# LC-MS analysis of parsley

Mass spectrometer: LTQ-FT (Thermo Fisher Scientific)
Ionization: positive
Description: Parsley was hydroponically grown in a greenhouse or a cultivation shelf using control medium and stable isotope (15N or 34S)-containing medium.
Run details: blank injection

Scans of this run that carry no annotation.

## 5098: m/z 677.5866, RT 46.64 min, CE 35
311.265 514
427.193 381
521.099 382
579.765 999
617.936 648

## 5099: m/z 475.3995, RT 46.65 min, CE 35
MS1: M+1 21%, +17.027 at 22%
255.087 332
275.004 306
317.305 274
321.254 306
326.990 274
387.098 332
400.226 356
428.256 303
447.265 999
450.680 690
460.728 692

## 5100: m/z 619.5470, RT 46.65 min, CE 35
291.209 359
369.359 999
426.885 417
495.457 388
572.828 303
574.460 559
583.698 385
587.437 500
588.859 470
600.531 274

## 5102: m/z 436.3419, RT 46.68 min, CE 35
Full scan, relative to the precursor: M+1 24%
140.903 28
145.162 34
150.982 38
199.199 19
215.174 30
227.112 40
230.833 54
319.316 32
324.791 27
339.247 47
391.008 999
395.106 50
408.410 43
413.494 23
418.236 88
419.332 51
421.310 65

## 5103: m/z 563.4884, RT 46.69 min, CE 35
251.100 380
270.280 210
313.379 918
327.658 283
360.688 308
370.091 602
428.789 234
444.531 259
504.194 357
517.882 451
525.198 161
535.497 336
546.039 999

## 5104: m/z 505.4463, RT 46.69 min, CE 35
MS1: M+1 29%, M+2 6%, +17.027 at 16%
211.088 344
313.007 188
371.236 681
436.842 188
445.966 246
460.792 207
462.938 384
477.687 207
483.170 325
484.826 406
487.491 550
488.301 999
496.170 658

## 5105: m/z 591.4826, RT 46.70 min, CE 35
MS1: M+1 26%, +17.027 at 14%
291.226 175
537.648 163
547.796 211
557.648 233
563.074 373
564.279 230
567.905 211
569.437 138
571.302 284
573.339 999
574.004 430

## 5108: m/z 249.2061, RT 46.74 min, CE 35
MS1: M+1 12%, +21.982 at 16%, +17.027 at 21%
100.904 51
114.964 453
116.952 136
137.069 16
161.107 17
162.808 11
173.026 999
175.053 43
189.143 34
193.132 20
203.104 22
204.938 27
208.010 96
208.818 10
220.800 31
228.225 30
231.085 164
237.827 11

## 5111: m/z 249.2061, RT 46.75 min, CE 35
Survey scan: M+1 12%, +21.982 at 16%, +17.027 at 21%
78.977 21
100.990 18
106.983 16
116.934 999
123.121 23
124.109 21
124.964 21
134.965 148
163.157 19
174.889 674
187.000 19
193.095 176
205.171 19
207.179 21
209.021 107
209.997 119
215.243 106
228.163 68
233.034 537
234.870 23
242.054 21

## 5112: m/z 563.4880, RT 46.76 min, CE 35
227.216 345
255.050 919
312.745 492
313.352 999
370.440 274
385.064 563
498.071 744
504.968 381
517.146 469
522.228 496
527.274 420
536.767 275
544.261 491
545.359 311

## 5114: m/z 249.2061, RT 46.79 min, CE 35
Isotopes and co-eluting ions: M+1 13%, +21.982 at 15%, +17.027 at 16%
100.897 42
114.931 268
116.919 95
121.033 13
161.061 12
173.050 999
174.869 64
190.852 44
193.211 27
202.973 21
205.065 14
207.793 45
220.844 12
230.968 100
240.264 42

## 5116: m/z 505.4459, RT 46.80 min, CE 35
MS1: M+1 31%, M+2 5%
211.070 340
219.879 215
267.239 290
313.069 999
333.318 366
401.318 265
405.204 215
416.103 317
469.456 355
470.918 240
484.848 266
487.082 516
489.279 191
497.040 440

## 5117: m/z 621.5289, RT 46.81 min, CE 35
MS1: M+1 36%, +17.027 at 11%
445.293 194
530.325 253
540.960 194
579.879 706
591.066 268
598.512 323
600.737 158
603.105 999
604.135 628
604.938 378
607.507 636

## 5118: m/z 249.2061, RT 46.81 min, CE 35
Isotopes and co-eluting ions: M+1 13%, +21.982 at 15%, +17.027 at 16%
89.087 23
108.844 24
114.925 33
116.945 999
124.008 17
124.979 20
134.982 82
155.124 28
171.025 18
172.921 17
175.017 784
178.988 13
180.179 13
180.942 25
193.150 97
195.198 25
205.016 106
208.958 33
210.045 75
210.903 17
223.018 27
233.135 370

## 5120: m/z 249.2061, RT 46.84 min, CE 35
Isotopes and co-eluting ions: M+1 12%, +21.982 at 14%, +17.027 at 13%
100.902 20
112.923 10
114.946 289
116.941 98
135.050 25
146.093 10
149.040 10
154.914 12
165.059 11
173.008 999
174.824 72
191.151 19
193.139 29
203.130 44
207.126 23
208.088 26
220.910 23
231.152 100

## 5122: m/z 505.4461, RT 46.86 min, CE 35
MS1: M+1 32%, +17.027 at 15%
213.181 165
255.042 367
311.244 229
313.337 999
371.448 192
418.078 284
427.022 269
431.453 126
461.155 216
464.024 296

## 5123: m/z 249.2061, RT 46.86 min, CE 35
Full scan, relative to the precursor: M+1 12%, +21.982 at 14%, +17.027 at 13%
101.011 20
114.942 49
117.028 999
134.962 198
150.977 29
167.044 20
174.926 624
181.162 42
191.128 52
193.144 185
195.190 96
205.117 58
207.103 52
209.084 137
210.023 88
218.942 32
221.047 22
222.057 25
223.131 57
228.061 25
233.072 397
242.134 28

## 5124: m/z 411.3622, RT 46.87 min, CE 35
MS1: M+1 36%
123.073 40
133.125 106
136.867 65
141.029 61
142.908 97
157.162 157
163.081 40
173.150 57
177.032 111
189.219 57
201.125 49
225.031 40
310.342 82
311.202 95
323.181 45
325.311 53
341.686 45
365.426 40
383.328 54
393.414 999
402.745 157
403.425 40

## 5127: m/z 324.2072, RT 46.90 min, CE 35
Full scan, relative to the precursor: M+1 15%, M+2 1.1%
212.145 44
268.137 999
269.166 511
283.961 18
307.259 42

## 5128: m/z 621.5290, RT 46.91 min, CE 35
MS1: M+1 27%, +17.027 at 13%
253.299 281
313.174 936
371.128 353
449.491 720
502.889 396
505.357 502
508.657 501
523.258 999
548.459 353
563.190 429
575.271 465
603.244 281
603.918 501

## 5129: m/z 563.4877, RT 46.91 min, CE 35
177.115 154
197.171 114
255.205 280
395.046 153
469.114 203
503.360 154
526.547 124
527.591 105
531.618 270
535.438 250
541.048 143
545.295 999
546.018 172

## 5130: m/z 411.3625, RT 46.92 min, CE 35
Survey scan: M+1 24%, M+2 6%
132.923 110
150.928 110
157.120 547
175.196 129
182.908 121
214.851 285
251.219 101
269.277 138
271.341 338
281.052 129
285.258 129
295.254 303
321.042 110
341.401 246
355.418 167
367.302 110
375.342 130
381.470 110
383.026 148
389.125 147
392.940 999
401.864 176

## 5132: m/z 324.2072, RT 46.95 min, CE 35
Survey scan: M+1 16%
212.137 39
268.129 999

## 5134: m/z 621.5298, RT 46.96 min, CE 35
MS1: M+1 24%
229.247 164
254.957 163
311.152 138
313.197 280
558.325 112
561.993 176
563.314 140
575.415 125
586.371 202
592.680 177
603.622 999

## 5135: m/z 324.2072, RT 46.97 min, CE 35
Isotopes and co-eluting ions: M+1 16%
212.074 39
213.197 17
268.154 999
269.156 530
283.964 18
306.684 13
307.292 34

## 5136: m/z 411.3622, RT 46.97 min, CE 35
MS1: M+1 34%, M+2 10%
143.094 57
157.077 109
158.992 28
171.026 46
177.230 115
196.963 31
201.135 37
211.249 80
223.077 37
224.997 28
241.187 75
253.084 74
267.122 54
271.233 102
277.252 43
323.720 77
327.399 40
335.413 40
353.279 34
371.195 28
388.201 54
393.426 999

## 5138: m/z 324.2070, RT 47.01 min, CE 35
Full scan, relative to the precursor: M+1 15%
212.115 31
268.168 999

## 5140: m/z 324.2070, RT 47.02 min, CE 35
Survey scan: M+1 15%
212.138 28
213.151 24
268.121 999
269.154 492
307.252 26

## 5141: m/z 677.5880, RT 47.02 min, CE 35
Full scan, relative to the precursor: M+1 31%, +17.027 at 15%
304.294 195
311.241 318
349.750 168
369.095 346
499.366 138
658.065 313
659.326 999
668.400 127

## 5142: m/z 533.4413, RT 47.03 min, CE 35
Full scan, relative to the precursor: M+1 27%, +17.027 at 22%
207.174 113
218.909 161
279.201 170
308.923 84
331.033 208
359.650 122
421.150 161
463.710 169
474.049 135
487.705 122
488.430 132
491.947 113
504.531 112
505.461 95
510.079 237
512.452 93
515.283 999
516.406 143
519.437 180
524.348 93
